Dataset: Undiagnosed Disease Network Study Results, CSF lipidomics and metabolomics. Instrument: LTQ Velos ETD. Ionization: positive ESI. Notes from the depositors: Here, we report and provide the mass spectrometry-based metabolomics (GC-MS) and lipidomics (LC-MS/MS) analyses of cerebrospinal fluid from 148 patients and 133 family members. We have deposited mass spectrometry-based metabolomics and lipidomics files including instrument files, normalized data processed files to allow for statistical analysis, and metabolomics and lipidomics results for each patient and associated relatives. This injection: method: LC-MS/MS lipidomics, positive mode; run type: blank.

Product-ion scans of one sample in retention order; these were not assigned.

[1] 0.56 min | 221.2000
109.113 / 54; 111.141 / 45; 113.141 / 70; 123.137 / 38; 125.042 / 59; 135.101 / 47; 147.136 / 33; 159.096 / 98
161.147 / 170; 163.191 / 148; 165.043 / 77; 175.168 / 216; 179.192 / 275; 189.137 / 20; 202.144 / 27; 203.128 / 999
204.120 / 28

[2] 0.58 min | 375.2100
169.208 / 98; 177.149 / 55; 199.139 / 61; 203.167 / 70; 209.148 / 104; 233.208 / 68; 239.234 / 114; 243.130 / 64
249.063 / 72; 255.091 / 56; 259.279 / 58; 271.135 / 55; 287.214 / 87; 301.073 / 84; 303.134 / 65; 311.359 / 67
315.130 / 188; 317.243 / 283; 319.157 / 314; 329.237 / 123; 330.839 / 294; 333.054 / 64; 339.261 / 195; 340.238 / 192
347.259 / 79; 357.246 / 999; 358.236 / 634; 359.037 / 61

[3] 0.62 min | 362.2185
97.081 / 117; 109.132 / 41; 111.105 / 66; 113.131 / 91; 115.102 / 53; 123.086 / 70; 145.087 / 39; 157.113 / 94
180.915 / 53; 215.125 / 45; 232.174 / 94; 257.091 / 33; 275.224 / 41; 277.095 / 42; 281.059 / 42; 285.176 / 57
299.007 / 37; 302.355 / 117; 303.303 / 36; 305.082 / 45; 311.205 / 39; 316.058 / 44; 317.240 / 41; 319.133 / 58
326.314 / 42; 327.218 / 279; 344.274 / 286; 345.175 / 999

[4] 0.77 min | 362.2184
97.094 / 115; 99.049 / 171; 109.081 / 65; 111.015 / 46; 113.015 / 117; 115.131 / 40; 123.108 / 70; 141.015 / 30
157.067 / 105; 191.148 / 35; 232.164 / 47; 271.110 / 50; 281.138 / 29; 285.286 / 42; 288.121 / 31; 299.083 / 82
302.005 / 53; 303.107 / 66; 304.286 / 40; 305.331 / 32; 317.348 / 47; 318.172 / 45; 319.190 / 34; 326.396 / 57
327.204 / 123; 343.350 / 31; 344.268 / 187; 345.189 / 999

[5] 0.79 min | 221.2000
109.111 / 34; 111.069 / 89; 121.106 / 80; 123.089 / 23; 124.952 / 55; 135.133 / 38; 139.170 / 20; 161.100 / 162
165.062 / 130; 177.169 / 91; 178.181 / 24; 179.212 / 162; 193.237 / 166; 203.212 / 999

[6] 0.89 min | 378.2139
95.074 / 85; 97.130 / 339; 99.104 / 408; 113.137 / 119; 115.133 / 336; 123.130 / 182; 131.116 / 86; 137.157 / 122
141.158 / 155; 143.114 / 82; 153.169 / 87; 155.183 / 130; 157.157 / 157; 248.232 / 339; 249.086 / 111; 291.108 / 154
293.216 / 145; 318.184 / 292; 319.070 / 157; 325.270 / 109; 332.268 / 134; 333.295 / 121; 334.241 / 154; 337.184 / 103
342.225 / 134; 343.196 / 264; 360.247 / 999; 361.201 / 998

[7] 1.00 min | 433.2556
127.150 / 186; 141.171 / 75; 227.169 / 97; 269.060 / 81; 271.135 / 68; 275.204 / 79; 276.184 / 63; 285.240 / 65
319.061 / 86; 320.912 / 248; 322.922 / 293; 329.164 / 81; 331.053 / 87; 337.141 / 87; 345.239 / 134; 347.681 / 66
351.099 / 84; 371.209 / 86; 373.155 / 300; 375.286 / 123; 387.322 / 177; 388.886 / 209; 391.281 / 67; 397.346 / 195
398.303 / 191; 405.135 / 76; 415.180 / 999; 416.324 / 646

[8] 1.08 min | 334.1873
97.063 / 395; 99.035 / 262; 101.103 / 371; 111.120 / 128; 113.089 / 288; 115.130 / 216; 123.081 / 167; 125.022 / 93
127.093 / 67; 131.159 / 95; 139.140 / 62; 141.061 / 119; 149.125 / 154; 155.175 / 167; 157.114 / 189; 167.160 / 242
169.077 / 367; 171.108 / 370; 173.059 / 74; 183.175 / 75; 187.192 / 62; 204.086 / 100; 247.135 / 70; 257.160 / 159
271.190 / 83; 274.155 / 92; 299.226 / 194; 317.235 / 999

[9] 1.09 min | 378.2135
97.065 / 850; 99.044 / 999; 101.060 / 440; 104.972 / 291; 113.059 / 367; 115.075 / 453; 123.080 / 622; 134.858 / 328
135.886 / 260; 150.969 / 361; 190.109 / 334; 211.012 / 295; 245.742 / 314; 308.923 / 394; 326.831 / 286; 360.115 / 520
364.811 / 306; 373.295 / 338

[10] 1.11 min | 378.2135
99.059 / 272; 101.083 / 197; 113.112 / 376; 114.990 / 192; 123.087 / 124; 139.108 / 96; 141.096 / 72; 142.154 / 102
153.169 / 112; 155.179 / 129; 157.095 / 73; 169.211 / 83; 239.242 / 72; 248.192 / 68; 269.314 / 85; 290.317 / 97
293.308 / 109; 315.259 / 83; 318.066 / 213; 319.177 / 115; 332.175 / 67; 334.128 / 109; 336.081 / 80; 337.034 / 77
342.297 / 77; 343.215 / 366; 360.236 / 999; 361.140 / 674

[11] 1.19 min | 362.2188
95.099 / 39; 97.060 / 126; 99.092 / 105; 101.122 / 75; 109.069 / 57; 113.053 / 57; 123.126 / 79; 125.077 / 31
157.071 / 100; 169.158 / 34; 181.226 / 41; 255.202 / 30; 271.235 / 34; 275.249 / 50; 285.092 / 46; 287.235 / 35
299.214 / 35; 302.052 / 79; 303.167 / 71; 311.226 / 34; 317.195 / 46; 318.245 / 31; 327.236 / 140; 331.247 / 30
333.415 / 28; 344.312 / 228; 345.138 / 999; 345.965 / 32

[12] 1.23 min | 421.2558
123.065 / 35; 204.995 / 32; 237.083 / 50; 277.204 / 32; 289.201 / 36; 305.253 / 31; 309.280 / 36; 333.246 / 157
334.232 / 31; 336.345 / 32; 338.938 / 52; 343.244 / 30; 347.253 / 42; 358.132 / 36; 359.219 / 70; 361.179 / 239
362.200 / 34; 363.092 / 208; 364.037 / 34; 370.309 / 35; 375.284 / 53; 377.109 / 129; 379.241 / 41; 385.299 / 101
393.166 / 35; 403.199 / 625; 404.155 / 172; 421.253 / 999

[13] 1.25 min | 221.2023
95.070 / 20; 113.090 / 42; 125.089 / 50; 133.068 / 47; 144.093 / 25; 151.110 / 63; 159.204 / 22; 161.102 / 106
161.998 / 42; 163.114 / 165; 165.103 / 52; 173.209 / 22; 175.223 / 253; 177.203 / 73; 179.194 / 47; 189.142 / 37
193.001 / 173; 203.087 / 999; 204.145 / 54

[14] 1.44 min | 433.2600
123.127 / 70; 149.096 / 56; 177.141 / 54; 225.161 / 68; 226.989 / 113; 241.164 / 54; 275.155 / 97; 277.299 / 55
289.220 / 122; 293.243 / 61; 311.153 / 101; 317.349 / 72; 318.989 / 60; 320.942 / 326; 322.874 / 197; 345.255 / 303
349.096 / 61; 351.148 / 90; 373.048 / 358; 375.188 / 187; 387.295 / 107; 389.058 / 209; 390.132 / 84; 391.406 / 66
397.361 / 175; 398.228 / 144; 415.218 / 999; 416.231 / 829

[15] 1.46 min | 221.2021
81.089 / 24; 85.116 / 20; 107.087 / 31; 133.131 / 38; 153.180 / 21; 159.124 / 47; 161.174 / 122; 163.203 / 242
175.209 / 234; 193.143 / 83; 203.128 / 999; 204.228 / 44

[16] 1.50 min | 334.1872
97.066 / 315; 99.041 / 158; 101.054 / 275; 109.136 / 208; 111.104 / 151; 113.000 / 304; 123.058 / 202; 127.033 / 59
131.077 / 116; 139.116 / 59; 141.121 / 110; 149.046 / 163; 157.085 / 115; 167.113 / 199; 169.179 / 267; 171.109 / 387
204.195 / 92; 229.182 / 76; 257.260 / 104; 259.183 / 43; 267.061 / 108; 270.922 / 54; 274.177 / 92; 277.062 / 63
289.289 / 53; 299.173 / 186; 316.322 / 345; 317.141 / 999

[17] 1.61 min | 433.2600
123.067 / 52; 197.173 / 83; 211.131 / 105; 269.163 / 67; 271.209 / 88; 285.157 / 52; 289.301 / 184; 293.206 / 67
303.237 / 70; 313.160 / 78; 317.369 / 92; 319.153 / 70; 320.886 / 224; 321.655 / 62; 322.690 / 142; 323.353 / 85
329.246 / 70; 343.166 / 63; 345.240 / 191; 362.203 / 62; 373.046 / 396; 374.071 / 88; 375.192 / 58; 387.316 / 113
389.043 / 222; 398.256 / 100; 415.186 / 999; 416.284 / 672

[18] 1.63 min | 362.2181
97.088 / 77; 99.102 / 122; 101.081 / 59; 111.047 / 44; 113.074 / 134; 115.131 / 58; 123.154 / 51; 127.036 / 54
157.155 / 88; 215.159 / 32; 232.280 / 50; 271.049 / 31; 277.027 / 38; 281.117 / 31; 285.212 / 57; 299.159 / 69
302.074 / 78; 303.010 / 31; 305.161 / 35; 317.259 / 56; 319.170 / 38; 320.387 / 31; 321.092 / 35; 326.116 / 31
327.209 / 147; 343.318 / 34; 344.409 / 293; 345.146 / 999

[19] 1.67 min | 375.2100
97.075 / 51; 123.136 / 51; 169.080 / 79; 181.107 / 54; 189.015 / 45; 213.098 / 51; 231.266 / 47; 241.150 / 54
245.184 / 46; 255.111 / 71; 277.025 / 59; 287.171 / 72; 288.110 / 57; 293.125 / 66; 301.198 / 53; 303.095 / 72
315.067 / 333; 316.113 / 63; 317.109 / 194; 319.158 / 121; 329.215 / 93; 331.085 / 223; 332.129 / 51; 333.033 / 58
339.265 / 84; 340.306 / 108; 357.171 / 999; 358.136 / 528

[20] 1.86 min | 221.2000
109.148 / 78; 113.079 / 63; 123.159 / 20; 125.011 / 92; 133.167 / 21; 149.123 / 35; 161.141 / 199; 163.114 / 209
165.115 / 82; 175.214 / 272; 178.082 / 31; 179.169 / 120; 193.140 / 138; 194.004 / 23; 203.096 / 999; 204.054 / 58

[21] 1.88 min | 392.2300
97.117 / 144; 99.094 / 122; 113.128 / 164; 115.114 / 67; 123.130 / 87; 149.091 / 160; 150.095 / 103; 153.119 / 52
157.105 / 145; 167.158 / 56; 169.201 / 64; 243.173 / 54; 262.220 / 134; 279.298 / 96; 280.139 / 129; 305.237 / 79
307.137 / 97; 329.227 / 116; 332.217 / 98; 333.033 / 69; 334.267 / 126; 335.094 / 62; 349.282 / 96; 350.188 / 56
351.141 / 164; 357.268 / 225; 374.192 / 671; 375.127 / 999

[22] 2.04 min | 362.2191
95.123 / 37; 97.070 / 118; 99.012 / 132; 101.123 / 39; 111.122 / 32; 113.059 / 67; 115.137 / 41; 123.047 / 69
127.006 / 35; 137.077 / 39; 141.070 / 45; 151.080 / 30; 157.116 / 105; 181.110 / 37; 197.089 / 30; 232.188 / 56
285.094 / 70; 287.112 / 34; 295.217 / 29; 299.202 / 29; 302.283 / 85; 303.067 / 57; 319.130 / 37; 327.197 / 170
334.274 / 30; 344.065 / 220; 345.126 / 999; 345.747 / 54

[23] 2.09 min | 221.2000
113.048 / 25; 119.101 / 28; 123.139 / 23; 124.998 / 56; 133.135 / 38; 135.148 / 28; 137.061 / 50; 143.167 / 23
145.116 / 34; 147.156 / 53; 149.128 / 41; 151.061 / 37; 161.043 / 129; 162.022 / 30; 163.179 / 171; 165.103 / 95
175.197 / 144; 177.007 / 21; 179.225 / 131; 180.224 / 55; 185.077 / 32; 198.044 / 49; 203.163 / 999; 204.005 / 92

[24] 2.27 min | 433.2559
123.087 / 37; 141.134 / 68; 245.207 / 30; 271.240 / 27; 275.188 / 58; 285.063 / 31; 289.165 / 90; 313.098 / 178
320.924 / 64; 322.005 / 28; 322.987 / 52; 327.246 / 27; 331.302 / 28; 333.110 / 27; 335.142 / 114; 345.288 / 41
369.456 / 28; 370.293 / 28; 373.240 / 81; 375.299 / 74; 387.289 / 57; 388.187 / 34; 389.363 / 71; 397.124 / 39
398.312 / 44; 401.171 / 28; 415.215 / 618; 416.285 / 999

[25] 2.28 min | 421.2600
91.967 / 53; 109.065 / 81; 113.060 / 56; 115.076 / 54; 123.081 / 137; 139.076 / 54; 142.941 / 58; 149.097 / 65
155.186 / 48; 160.972 / 42; 164.922 / 93; 180.895 / 445; 186.889 / 46; 300.835 / 999; 322.827 / 66; 340.828 / 106
403.245 / 70; 403.323 / 63

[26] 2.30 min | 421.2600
123.072 / 89; 161.153 / 38; 193.182 / 35; 233.167 / 49; 263.095 / 46; 277.167 / 58; 291.284 / 31; 293.331 / 29
299.269 / 32; 301.066 / 139; 305.253 / 38; 307.236 / 58; 321.172 / 57; 323.027 / 59; 333.048 / 30; 347.292 / 31
349.261 / 40; 359.324 / 57; 361.344 / 142; 363.199 / 90; 375.188 / 70; 377.182 / 79; 385.381 / 84; 386.217 / 29
393.322 / 42; 403.237 / 999; 404.160 / 288; 412.780 / 60

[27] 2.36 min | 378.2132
85.086 / 73; 97.081 / 122; 99.059 / 172; 111.083 / 41; 113.114 / 87; 115.091 / 98; 123.144 / 113; 137.142 / 41
141.073 / 72; 142.185 / 29; 153.097 / 33; 157.140 / 103; 165.209 / 29; 171.187 / 37; 193.124 / 27; 248.212 / 89
264.092 / 31; 304.199 / 32; 306.141 / 41; 315.275 / 74; 318.142 / 73; 320.152 / 37; 332.197 / 41; 333.255 / 38
343.296 / 183; 360.188 / 477; 361.143 / 349; 378.211 / 999

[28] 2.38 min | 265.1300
111.086 / 34; 113.146 / 34; 117.088 / 44; 123.112 / 90; 125.140 / 32; 131.109 / 173; 135.148 / 31; 137.093 / 75
149.182 / 36; 153.122 / 47; 159.116 / 43; 169.137 / 31; 173.087 / 34; 175.040 / 30; 177.154 / 46; 187.239 / 33
189.138 / 113; 191.058 / 47; 201.187 / 44; 205.120 / 160; 207.158 / 106; 219.259 / 216; 221.198 / 49; 223.205 / 107
229.115 / 149; 233.183 / 34; 237.191 / 55; 247.106 / 999

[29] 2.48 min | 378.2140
97.065 / 778; 99.044 / 999; 101.060 / 370; 110.089 / 315; 113.060 / 379; 115.076 / 541; 123.080 / 440; 141.092 / 530
142.098 / 435; 162.086 / 345; 175.147 / 292; 182.916 / 277; 251.113 / 330; 346.062 / 273; 360.190 / 324; 367.680 / 290

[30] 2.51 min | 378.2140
99.121 / 378; 101.064 / 107; 113.060 / 167; 115.079 / 308; 123.091 / 262; 137.147 / 95; 141.181 / 122; 165.104 / 94
181.134 / 158; 187.124 / 128; 192.242 / 75; 231.197 / 118; 247.302 / 103; 248.179 / 294; 290.251 / 152; 293.049 / 226
296.946 / 120; 318.199 / 291; 319.140 / 201; 320.196 / 147; 334.130 / 136; 341.953 / 210; 343.168 / 416; 346.229 / 131
350.152 / 77; 359.373 / 95; 360.251 / 999; 361.100 / 887

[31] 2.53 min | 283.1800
123.081 / 29; 133.086 / 999; 177.113 / 237; 195.100 / 20; 195.123 / 80; 209.079 / 72; 239.150 / 68; 265.106 / 28
265.143 / 30

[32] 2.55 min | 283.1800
89.068 / 630; 123.131 / 53; 133.044 / 922; 169.153 / 22; 177.094 / 999; 195.098 / 260; 205.109 / 22; 209.053 / 57
221.120 / 102; 223.153 / 66; 225.084 / 73; 237.154 / 65; 239.105 / 147; 247.161 / 32; 251.106 / 32; 255.150 / 21
265.152 / 432; 266.184 / 25

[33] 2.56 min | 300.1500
166.183 / 29; 218.913 / 32; 239.174 / 41; 241.105 / 25; 254.239 / 36; 265.187 / 40; 268.177 / 36; 282.170 / 146
283.171 / 999

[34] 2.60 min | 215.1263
127.139 / 11; 141.147 / 9; 155.152 / 27; 157.038 / 7; 161.212 / 6; 169.131 / 25; 173.106 / 23; 179.196 / 23
181.146 / 5; 182.147 / 8; 183.060 / 13; 196.090 / 17; 197.077 / 126; 198.141 / 6; 215.130 / 999

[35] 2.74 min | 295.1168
123.095 / 196; 125.165 / 51; 128.948 / 42; 137.071 / 69; 161.061 / 27; 163.162 / 35; 177.078 / 59; 179.214 / 54
181.150 / 150; 183.137 / 30; 185.211 / 41; 191.179 / 74; 195.210 / 96; 207.098 / 242; 217.144 / 40; 221.174 / 45
223.143 / 54; 231.146 / 48; 233.141 / 51; 235.153 / 186; 237.161 / 247; 249.161 / 130; 251.230 / 95; 253.253 / 63
259.213 / 141; 263.140 / 183; 267.265 / 37; 277.154 / 999

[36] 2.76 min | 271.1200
113.030 / 433; 123.061 / 309; 125.090 / 195; 129.078 / 88; 136.995 / 388; 138.104 / 173; 139.053 / 262; 155.122 / 165
169.188 / 148; 171.144 / 615; 179.108 / 97; 181.091 / 110; 183.211 / 116; 187.096 / 123; 189.079 / 428; 193.111 / 81
197.047 / 759; 211.128 / 288; 213.133 / 144; 214.112 / 99; 225.240 / 247; 227.147 / 100; 229.271 / 86; 235.138 / 145
239.192 / 443; 243.004 / 99; 253.083 / 999; 254.150 / 161

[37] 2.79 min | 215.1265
97.134 / 140; 121.104 / 36; 123.106 / 57; 127.118 / 54; 145.175 / 32; 153.108 / 81; 157.050 / 140; 159.118 / 85
169.197 / 307; 171.009 / 49; 173.188 / 173; 179.211 / 198; 183.188 / 58; 187.144 / 148; 197.177 / 999; 198.178 / 74
207.113 / 38

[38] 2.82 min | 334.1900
95.085 / 176; 97.065 / 810; 99.044 / 628; 101.060 / 462; 109.065 / 330; 111.080 / 272; 113.060 / 588; 115.076 / 593
123.080 / 201; 125.060 / 192; 128.954 / 999; 129.021 / 123; 131.071 / 806; 137.097 / 197; 149.061 / 163; 157.087 / 229
159.936 / 117; 164.929 / 142; 169.087 / 558; 183.103 / 173; 183.778 / 141; 269.984 / 123; 274.910 / 293; 280.811 / 109
283.151 / 120; 316.188 / 261

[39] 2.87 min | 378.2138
97.065 / 574; 99.044 / 999; 113.061 / 405; 115.076 / 772; 123.081 / 584; 128.954 / 993; 139.916 / 362; 140.041 / 368
140.159 / 412; 141.092 / 721; 204.807 / 348; 246.723 / 409; 271.323 / 359; 290.149 / 394; 299.904 / 367; 343.882 / 422
360.260 / 609

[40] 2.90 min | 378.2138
95.104 / 86; 97.091 / 199; 99.076 / 136; 101.063 / 98; 111.091 / 123; 113.120 / 217; 115.021 / 197; 123.161 / 125
125.113 / 140; 141.082 / 210; 142.179 / 123; 153.102 / 93; 155.064 / 91; 157.076 / 212; 231.155 / 104; 248.156 / 140
258.243 / 116; 290.146 / 154; 297.060 / 114; 315.106 / 185; 318.090 / 404; 319.165 / 115; 332.106 / 100; 334.113 / 154
342.004 / 105; 343.196 / 246; 360.326 / 878; 361.137 / 999

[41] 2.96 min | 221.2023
121.112 / 23; 123.127 / 31; 125.146 / 74; 135.016 / 58; 137.132 / 28; 139.167 / 22; 145.129 / 36; 147.174 / 77
150.954 / 24; 159.105 / 32; 161.179 / 98; 163.154 / 143; 164.053 / 28; 165.166 / 76; 175.074 / 213; 176.000 / 22
177.190 / 89; 179.170 / 133; 189.241 / 23; 193.133 / 87; 203.104 / 999; 204.109 / 72; 206.037 / 28

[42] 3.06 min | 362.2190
99.059 / 111; 101.085 / 71; 111.101 / 41; 113.089 / 56; 115.120 / 56; 123.153 / 81; 131.091 / 29; 153.180 / 26
157.067 / 81; 171.008 / 28; 181.055 / 27; 213.038 / 25; 232.199 / 66; 275.175 / 60; 281.083 / 23; 285.094 / 67
287.158 / 28; 299.128 / 52; 302.195 / 117; 303.189 / 47; 304.218 / 23; 305.205 / 33; 316.365 / 23; 317.235 / 43
327.202 / 173; 330.395 / 40; 344.029 / 135; 345.123 / 999

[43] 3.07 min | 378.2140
97.065 / 804; 99.044 / 920; 101.060 / 412; 106.015 / 256; 113.060 / 482; 115.076 / 999; 123.083 / 329; 141.093 / 494
267.779 / 299; 283.333 / 312; 312.047 / 323

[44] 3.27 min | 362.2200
97.028 / 83; 99.113 / 93; 101.105 / 58; 111.144 / 45; 113.066 / 96; 115.113 / 56; 123.068 / 41; 137.148 / 27
139.097 / 43; 141.017 / 25; 153.095 / 35; 157.027 / 103; 169.177 / 42; 181.139 / 29; 232.179 / 26; 285.144 / 25
299.190 / 32; 301.184 / 28; 302.125 / 34; 302.986 / 67; 304.029 / 28; 316.246 / 28; 317.259 / 33; 319.022 / 45
327.071 / 122; 330.250 / 27; 344.216 / 152; 345.152 / 999

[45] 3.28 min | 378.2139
93.980 / 311; 97.065 / 790; 99.044 / 999; 101.060 / 513; 103.002 / 299; 112.056 / 343; 115.075 / 484; 123.081 / 517
131.071 / 435; 141.091 / 454; 219.798 / 309; 241.136 / 300; 341.694 / 296; 360.115 / 465; 360.189 / 346; 360.226 / 297

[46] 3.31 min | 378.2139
95.110 / 60; 97.096 / 243; 99.130 / 312; 111.111 / 71; 113.143 / 270; 129.158 / 92; 141.174 / 148; 157.195 / 241
165.099 / 56; 199.186 / 92; 243.275 / 66; 248.173 / 211; 265.160 / 51; 276.146 / 52; 290.199 / 91; 291.290 / 69
297.024 / 70; 315.182 / 105; 318.168 / 269; 332.799 / 71; 334.152 / 242; 337.083 / 86; 342.290 / 58; 343.329 / 204
346.355 / 52; 360.292 / 999; 361.259 / 593; 369.169 / 127

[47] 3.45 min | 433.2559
123.161 / 60; 211.178 / 64; 255.095 / 124; 275.113 / 77; 283.016 / 87; 285.212 / 56; 293.289 / 75; 301.143 / 58
303.172 / 60; 313.112 / 148; 315.315 / 58; 319.074 / 70; 320.967 / 204; 322.899 / 185; 335.023 / 97; 345.156 / 200
356.370 / 63; 359.159 / 149; 373.091 / 355; 375.120 / 117; 387.229 / 132; 388.318 / 58; 389.238 / 154; 391.012 / 58
397.255 / 120; 398.189 / 85; 415.224 / 999; 416.222 / 863

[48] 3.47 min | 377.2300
99.093 / 99; 123.077 / 86; 189.132 / 52; 202.992 / 51; 215.110 / 57; 233.170 / 81; 251.208 / 61; 263.242 / 99
265.063 / 64; 271.282 / 99; 287.202 / 40; 289.174 / 84; 291.179 / 45; 295.318 / 77; 305.254 / 55; 313.251 / 65
317.070 / 340; 319.323 / 202; 321.199 / 63; 331.281 / 60; 333.162 / 103; 335.176 / 52; 339.128 / 60; 341.287 / 82
342.202 / 172; 345.353 / 41; 359.241 / 999; 360.264 / 229

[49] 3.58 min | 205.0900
95.125 / 80; 99.097 / 35; 111.021 / 72; 121.066 / 116; 123.116 / 143; 135.028 / 130; 145.114 / 175; 147.121 / 154
149.151 / 402; 161.094 / 169; 163.106 / 257; 164.149 / 23; 177.090 / 387; 187.139 / 999; 187.856 / 85; 197.097 / 29

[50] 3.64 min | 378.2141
97.065 / 491; 99.044 / 999; 102.024 / 301; 109.065 / 289; 113.060 / 486; 115.076 / 463; 131.070 / 285; 141.091 / 387
149.851 / 273; 165.962 / 262; 256.916 / 280; 352.332 / 265; 360.215 / 300; 367.277 / 254

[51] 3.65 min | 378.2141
95.093 / 116; 97.114 / 159; 99.138 / 364; 101.077 / 142; 109.138 / 141; 111.065 / 249; 113.140 / 248; 115.079 / 227
123.155 / 173; 125.088 / 75; 138.130 / 77; 141.068 / 129; 153.101 / 93; 157.166 / 240; 172.938 / 95; 181.227 / 80
191.217 / 76; 228.246 / 74; 248.089 / 203; 315.247 / 124; 318.108 / 242; 319.119 / 96; 332.310 / 150; 342.187 / 195
343.244 / 229; 346.311 / 73; 360.195 / 999; 361.226 / 844
